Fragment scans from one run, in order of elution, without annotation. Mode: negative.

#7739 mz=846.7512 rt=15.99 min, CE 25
strong (>30%): 281.246
medium (5-30%): 228.925 197.199 228.902 76.008

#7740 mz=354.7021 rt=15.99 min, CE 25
strong (>30%): 354.702 126.903
weak (<5%): 227.866 110.926

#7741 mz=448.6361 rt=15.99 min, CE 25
strong (>30%): 448.636 126.903
medium (5-30%): 228.576
weak (<5%): 136.794 248.882 286.180 168.394 103.334 87.652 89.503

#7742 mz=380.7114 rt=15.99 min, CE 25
strong (>30%): 126.903 380.713
medium (5-30%): 228.890 358.509
weak (<5%): 76.596 124.235

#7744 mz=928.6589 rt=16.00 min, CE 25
strong (>30%): 126.903
medium (5-30%): 144.893 161.928 558.855 856.001

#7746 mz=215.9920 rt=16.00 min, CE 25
strong (>30%): 215.992
weak (<5%): 144.007 125.871 157.861

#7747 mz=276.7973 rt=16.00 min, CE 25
strong (>30%): 276.797 126.903
weak (<5%): 204.939

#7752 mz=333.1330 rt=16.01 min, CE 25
strong (>30%): 265.146
medium (5-30%): 112.984
weak (<5%): 174.955 140.944 265.178 75.898

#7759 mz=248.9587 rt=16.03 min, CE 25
strong (>30%): 112.984
weak (<5%): 136.908 180.911 180.972 154.972

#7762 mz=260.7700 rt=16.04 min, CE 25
strong (>30%): 126.903 260.770 187.096
medium (5-30%): 125.096 228.740
weak (<5%): 83.017 249.224

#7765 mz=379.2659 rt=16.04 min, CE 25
strong (>30%): 174.954
medium (5-30%): 242.943
weak (<5%): 146.959 110.929

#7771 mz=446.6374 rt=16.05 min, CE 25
strong (>30%): 126.903 174.954
medium (5-30%): 242.943 183.912

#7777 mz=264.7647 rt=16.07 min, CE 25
strong (>30%): 126.903 264.765
medium (5-30%): 96.958 220.813
weak (<5%): 110.934 112.984 144.893

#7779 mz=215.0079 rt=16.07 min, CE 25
strong (>30%): 215.008
weak (<5%): 214.959 215.056

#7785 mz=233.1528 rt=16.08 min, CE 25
strong (>30%): 233.153 159.064
medium (5-30%): 164.925 188.941 97.064 116.919 100.924 176.941 145.922 126.904

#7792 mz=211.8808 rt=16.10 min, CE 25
strong (>30%): 126.903
medium (5-30%): 211.881

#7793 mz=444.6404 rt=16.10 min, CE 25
strong (>30%): 126.903
weak (<5%): 228.928 104.952 228.952

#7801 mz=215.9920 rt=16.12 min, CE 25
strong (>30%): 215.992
weak (<5%): 144.007 125.871 157.861

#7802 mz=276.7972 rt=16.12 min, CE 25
strong (>30%): 276.797 126.903

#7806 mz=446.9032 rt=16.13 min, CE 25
strong (>30%): 126.903 174.954
medium (5-30%): 242.941 227.982 228.004 435.970 183.157 347.140 163.161 417.702

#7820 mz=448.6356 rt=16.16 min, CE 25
strong (>30%): 448.636 126.903 301.543
medium (5-30%): 331.142 200.670 78.677
weak (<5%): 423.938

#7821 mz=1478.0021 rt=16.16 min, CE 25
strong (>30%): 279.231 152.994 231.693 281.246
medium (5-30%): 117.681 81.230

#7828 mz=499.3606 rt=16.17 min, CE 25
strong (>30%): 125.095 255.231 499.363 187.096 261.133 243.122
medium (5-30%): 97.065 423.387 293.972 391.213

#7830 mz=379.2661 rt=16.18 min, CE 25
strong (>30%): 174.954
medium (5-30%): 242.942
weak (<5%): 146.960 307.983 144.895 121.129

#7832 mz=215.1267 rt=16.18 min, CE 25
strong (>30%): 215.008
weak (<5%): 214.959

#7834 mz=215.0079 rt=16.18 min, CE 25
strong (>30%): 215.008
weak (<5%): 215.056 214.958

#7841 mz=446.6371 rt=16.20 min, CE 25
strong (>30%): 126.903
medium (5-30%): 174.954 229.836 277.948 145.930 85.047 242.940 229.967 191.823 183.009

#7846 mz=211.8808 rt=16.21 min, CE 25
strong (>30%): 126.903
medium (5-30%): 211.881

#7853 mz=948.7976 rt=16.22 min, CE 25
strong (>30%): 229.948 327.233 533.311 861.458 267.289 81.941 103.926

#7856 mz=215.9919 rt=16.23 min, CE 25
strong (>30%): 215.992
weak (<5%): 144.007 157.861 125.871

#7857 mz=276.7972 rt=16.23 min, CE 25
strong (>30%): 276.797 126.903

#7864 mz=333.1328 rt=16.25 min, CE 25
strong (>30%): 265.146
medium (5-30%): 112.984
weak (<5%): 265.178 265.113 252.238

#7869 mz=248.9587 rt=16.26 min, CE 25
strong (>30%): 112.984
weak (<5%): 154.972 136.908 126.903 180.911

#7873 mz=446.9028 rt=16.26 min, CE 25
strong (>30%): 126.903 174.954
medium (5-30%): 242.941 227.921 144.906 110.942 428.795 143.931 193.928 252.793

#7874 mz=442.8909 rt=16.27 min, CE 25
strong (>30%): 102.955 238.929 126.903
medium (5-30%): 170.942 319.858 389.102 351.873

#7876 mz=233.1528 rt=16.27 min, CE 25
strong (>30%): 233.153 159.065
medium (5-30%): 164.925 188.940 97.064 176.941 116.919 126.903 100.924 145.922

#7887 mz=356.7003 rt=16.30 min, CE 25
strong (>30%): 356.700 126.903
weak (<5%): 110.939 168.056

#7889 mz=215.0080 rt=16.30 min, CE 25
strong (>30%): 215.008
weak (<5%): 215.057 215.047

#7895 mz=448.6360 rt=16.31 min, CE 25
strong (>30%): 448.636 126.903
medium (5-30%): 228.595 301.539
weak (<5%): 139.129 192.824 88.354

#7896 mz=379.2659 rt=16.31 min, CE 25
strong (>30%): 174.954
medium (5-30%): 242.941
weak (<5%): 110.936 146.960 179.130

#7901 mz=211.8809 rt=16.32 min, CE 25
strong (>30%): 126.903
medium (5-30%): 211.881

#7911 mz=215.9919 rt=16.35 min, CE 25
strong (>30%): 215.992
weak (<5%): 144.007 125.872 157.861

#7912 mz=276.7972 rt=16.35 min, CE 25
strong (>30%): 276.797 126.903
weak (<5%): 228.532

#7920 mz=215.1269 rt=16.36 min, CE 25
strong (>30%): 215.008
weak (<5%): 215.057 215.047

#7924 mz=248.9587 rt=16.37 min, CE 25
strong (>30%): 112.984
weak (<5%): 180.911 154.972 180.969

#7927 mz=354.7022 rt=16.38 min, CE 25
strong (>30%): 354.702 126.903
weak (<5%): 87.007

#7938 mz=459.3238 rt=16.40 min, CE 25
strong (>30%): 459.324
medium (5-30%): 229.944
weak (<5%): 94.886 168.154

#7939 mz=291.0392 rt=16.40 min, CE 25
strong (>30%): 291.039
weak (<5%): 262.887

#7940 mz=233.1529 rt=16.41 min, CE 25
strong (>30%): 233.153
medium (5-30%): 159.064 188.941 97.064 164.926 116.919 100.924 176.940
weak (<5%): 115.919 145.923

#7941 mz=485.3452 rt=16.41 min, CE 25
strong (>30%): 111.080 255.230 247.117 229.106 485.342
medium (5-30%): 159.880 216.127 314.313 265.755 268.101

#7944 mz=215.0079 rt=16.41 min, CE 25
strong (>30%): 215.008
weak (<5%): 215.057 215.047

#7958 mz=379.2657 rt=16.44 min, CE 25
strong (>30%): 174.954
medium (5-30%): 242.942 110.935
weak (<5%): 198.958 246.043 319.727

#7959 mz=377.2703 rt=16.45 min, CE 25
strong (>30%): 228.509 301.534 260.174 158.405 154.567 129.500 87.652 109.359 130.313 91.096

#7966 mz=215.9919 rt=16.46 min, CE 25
strong (>30%): 215.991
weak (<5%): 144.007 157.861 125.872

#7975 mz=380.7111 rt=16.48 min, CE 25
strong (>30%): 126.903 380.712
medium (5-30%): 139.478 112.834 113.762 80.619 207.375 132.593

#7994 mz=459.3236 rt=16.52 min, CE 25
strong (>30%): 459.323
medium (5-30%): 227.867
weak (<5%): 227.889 403.018 102.134

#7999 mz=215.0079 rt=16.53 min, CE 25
strong (>30%): 215.008
weak (<5%): 214.958 215.127

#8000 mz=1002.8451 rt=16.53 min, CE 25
strong (>30%): 327.230
medium (5-30%): 283.241 231.256 549.191 387.230 207.215 199.957 578.509

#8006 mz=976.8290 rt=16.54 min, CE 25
strong (>30%): 327.230 283.239
medium (5-30%): 669.594 144.897 147.178 583.616 576.304 201.110

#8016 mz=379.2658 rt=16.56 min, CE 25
strong (>30%): 174.954
medium (5-30%): 242.941
weak (<5%): 146.960 144.901

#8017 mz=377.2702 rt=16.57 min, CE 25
strong (>30%): 228.829 104.952 353.712 131.958 110.924

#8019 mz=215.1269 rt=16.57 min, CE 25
strong (>30%): 215.008
weak (<5%): 214.959

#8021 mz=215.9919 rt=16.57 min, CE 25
strong (>30%): 215.991
weak (<5%): 144.007 125.871 157.861

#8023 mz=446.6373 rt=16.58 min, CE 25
strong (>30%): 446.637 126.903
medium (5-30%): 357.649 230.235
weak (<5%): 441.548 277.021 199.542 92.253

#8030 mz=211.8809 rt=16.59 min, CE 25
strong (>30%): 126.903
medium (5-30%): 211.881

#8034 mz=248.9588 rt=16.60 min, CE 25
strong (>30%): 112.984
weak (<5%): 154.972 136.908

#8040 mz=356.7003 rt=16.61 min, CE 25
strong (>30%): 356.700 126.903
medium (5-30%): 231.134 332.166

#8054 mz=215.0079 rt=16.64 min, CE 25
strong (>30%): 215.008
weak (<5%): 214.959 215.127

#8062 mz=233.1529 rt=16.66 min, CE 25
strong (>30%): 233.153 159.065
medium (5-30%): 188.941 97.064 164.926 116.919 100.924 176.941 117.927
weak (<5%): 145.922

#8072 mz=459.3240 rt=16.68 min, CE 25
strong (>30%): 459.324
medium (5-30%): 227.876
weak (<5%): 196.858 146.954 286.938 144.882 120.999

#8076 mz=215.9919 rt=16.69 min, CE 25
strong (>30%): 215.992
weak (<5%): 144.007 157.861 125.871

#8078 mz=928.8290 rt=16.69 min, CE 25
strong (>30%): 255.231 281.247 253.215
medium (5-30%): 683.494 713.053 172.884 528.439 147.185

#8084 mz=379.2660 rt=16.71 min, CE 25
strong (>30%): 174.954
medium (5-30%): 242.942 228.823
weak (<5%): 321.044 228.845 126.904 350.953 188.984 253.845

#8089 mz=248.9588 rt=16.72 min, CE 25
strong (>30%): 112.984

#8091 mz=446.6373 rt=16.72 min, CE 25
strong (>30%): 126.903
medium (5-30%): 110.938 144.895 302.903 107.019

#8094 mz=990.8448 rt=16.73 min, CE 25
strong (>30%): 327.232 283.241 730.734 765.706
medium (5-30%): 515.856 145.019 248.261 427.975

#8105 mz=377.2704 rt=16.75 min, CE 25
strong (>30%): 110.940 231.904 98.270 116.133 164.722 295.612 120.497 124.224

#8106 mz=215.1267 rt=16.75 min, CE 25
strong (>30%): 215.008
weak (<5%): 215.057 215.047 214.969

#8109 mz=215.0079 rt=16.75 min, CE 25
strong (>30%): 215.008
weak (<5%): 215.057 215.047

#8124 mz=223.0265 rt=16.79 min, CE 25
strong (>30%): 223.026
medium (5-30%): 179.106
weak (<5%): 110.937 221.056 179.068

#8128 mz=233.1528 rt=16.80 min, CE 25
strong (>30%): 233.153 159.065
medium (5-30%): 97.064 188.941 116.919 100.924
weak (<5%): 176.940 126.904 119.924 96.993

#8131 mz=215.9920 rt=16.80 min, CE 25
strong (>30%): 215.992
weak (<5%): 144.007 125.871 157.862 172.003

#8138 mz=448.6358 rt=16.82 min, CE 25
strong (>30%): 448.635 126.903
medium (5-30%): 232.693 108.260 327.665
weak (<5%): 117.936

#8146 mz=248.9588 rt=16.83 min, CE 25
strong (>30%): 112.984
weak (<5%): 154.973 228.920

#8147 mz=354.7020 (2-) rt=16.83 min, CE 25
strong (>30%): 354.702 126.903
weak (<5%): 301.524 170.162 78.671 390.850 147.887 229.825 146.028 371.524

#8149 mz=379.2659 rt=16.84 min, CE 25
strong (>30%): 174.954
medium (5-30%): 242.941 230.242 192.058 304.979

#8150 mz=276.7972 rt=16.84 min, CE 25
strong (>30%): 276.797 126.903
medium (5-30%): 231.061 168.050 118.906 75.962 113.064

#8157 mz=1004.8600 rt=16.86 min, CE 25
strong (>30%): 327.231 283.241
medium (5-30%): 347.980 359.784

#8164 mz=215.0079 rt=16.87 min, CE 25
strong (>30%): 215.008
weak (<5%): 215.057 215.047

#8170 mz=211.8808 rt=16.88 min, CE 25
strong (>30%): 126.903
medium (5-30%): 211.881

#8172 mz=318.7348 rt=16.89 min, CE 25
strong (>30%): 318.735
medium (5-30%): 126.903
weak (<5%): 231.134 165.898

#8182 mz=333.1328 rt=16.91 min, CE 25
strong (>30%): 265.146
medium (5-30%): 228.894 112.984
weak (<5%): 265.179 128.969 226.021 168.053

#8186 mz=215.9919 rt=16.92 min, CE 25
strong (>30%): 215.992
weak (<5%): 144.007 157.861 125.871

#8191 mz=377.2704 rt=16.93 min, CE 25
strong (>30%): 207.171 104.953 137.522 363.687 243.483 85.209 75.428

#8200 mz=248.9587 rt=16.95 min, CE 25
strong (>30%): 112.984
weak (<5%): 136.908 180.970 227.898 154.972

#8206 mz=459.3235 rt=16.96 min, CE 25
strong (>30%): 459.324
weak (<5%): 110.936 168.048 265.144 254.912 224.802 222.097

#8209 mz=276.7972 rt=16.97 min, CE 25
strong (>30%): 276.797 126.903

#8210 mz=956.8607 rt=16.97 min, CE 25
strong (>30%): 281.247
medium (5-30%): 228.983 283.263
weak (<5%): 727.851 444.301 867.867 657.667 281.212 625.924 415.011

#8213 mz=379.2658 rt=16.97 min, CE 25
strong (>30%): 174.954
medium (5-30%): 242.942 228.735
weak (<5%): 183.113 228.758 168.059 148.127 335.301

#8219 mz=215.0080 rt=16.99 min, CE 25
strong (>30%): 215.008
weak (<5%): 214.959 215.057 215.047 215.070 214.969

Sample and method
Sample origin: Mus musculus
Instrument: Thermo Q Exactive Plus Orbitrap
Sample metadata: method: negative mode, reversed phase C18; time: 16 weeks; treatment: high-fat diet; material: liver; genotype: LBP overexpression knock-in (LBP KI/KI); chromatography: Reversed phase; ACQUITY UPLC CSH C18 (100 x 2.1mm,1.7um)
Dataset: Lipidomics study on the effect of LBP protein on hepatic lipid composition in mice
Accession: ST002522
